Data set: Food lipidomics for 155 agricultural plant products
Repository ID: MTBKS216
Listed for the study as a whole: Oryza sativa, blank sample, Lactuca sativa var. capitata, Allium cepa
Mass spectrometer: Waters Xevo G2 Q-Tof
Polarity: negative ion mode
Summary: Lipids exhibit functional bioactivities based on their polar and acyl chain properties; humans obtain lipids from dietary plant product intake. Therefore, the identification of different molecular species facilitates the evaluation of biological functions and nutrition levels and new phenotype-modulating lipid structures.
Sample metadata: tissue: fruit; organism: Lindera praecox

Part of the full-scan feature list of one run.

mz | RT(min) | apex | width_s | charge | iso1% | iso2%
672.4650 | 7.87 | 1.5e3 | 9 | - | - | -
158.9761 | 7.88 | 8.2e2 | 11 | - | - | -
669.4548 | 7.88 | 9.0e2 | 6 | - | - | -
100.9333 | 7.90 | 1.1e3 | 10 | - | - | -
176.8452 | 7.91 | 1.3e3 | 11 | - | - | -
695.4661 | 7.95 | 3.2e3 | 69 | - | - | -
672.4702 | 7.97 | 1.5e3 | 31 | 1 | 50 | 18
109.0398 | 7.97 | 1.1e3 | 2 | - | - | -
669.4475 | 7.99 | 9.5e2 | 7 | - | - | -
693.4513 | 8.04 | 9.9e2 | 8 | 1 | 44 | -
696.4706 | 8.06 | 1.5e3 | 19 | - | - | -
100.9323 | 8.09 | 1.2e3 | 12 | - | - | -
178.8414 | 8.11 | 1.7e3 | 11 | - | - | -
693.4565 | 8.14 | 9.0e2 | 2 | - | - | -
176.8424 | 8.14 | 1.1e3 | 10 | - | - | -
693.4504 | 8.20 | 9.0e2 | 4 | - | - | -
669.4498 | 8.20 | 1.0e3 | 7 | - | - | -
180.8390 | 8.23 | 8.0e2 | 12 | - | - | -
777.6357 | 8.26 | 1.0e3 | 3 | - | - | -
778.6536 | 8.29 | 7.4e2 | 4 | - | - | -
697.4794 | 8.29 | 1.1e3 | 21 | - | - | -
731.6349 | 8.29 | 7.9e2 | 2 | - | - | -
693.4466 | 8.30 | 8.3e2 | 8 | - | - | -
693.4566 | 8.30 | 7.4e2 | 3 | - | - | -
176.8440 | 8.35 | 8.3e2 | 2 | - | - | -
697.4715 | 8.37 | 8.2e2 | 2 | - | - | -
180.8409 | 8.42 | 9.3e2 | 5 | - | - | -
673.4703 | 8.42 | 8.1e2 | 2 | - | - | -
100.9327 | 8.42 | 1.3e3 | 8 | - | - | -
693.4544 | 8.44 | 1.0e3 | 9 | - | - | -
673.4793 | 8.46 | 1.1e3 | 5 | - | - | -
697.4815 | 8.46 | 8.7e2 | 3 | - | - | -
158.9748 | 8.47 | 1.1e3 | 14 | - | - | -
669.4531 | 8.48 | 8.9e2 | 11 | - | - | -
672.4699 | 8.50 | 1.4e3 | 7 | - | - | -
696.4704 | 8.53 | 1.2e3 | 17 | - | - | -
697.4798 | 8.53 | 1.2e3 | 5 | 1 | 31 | -
673.4686 | 8.57 | 7.5e2 | 2 | - | - | -
693.4488 | 8.58 | 1.0e3 | 13 | - | - | -
100.9332 | 8.62 | 1.1e3 | 9 | - | - | -
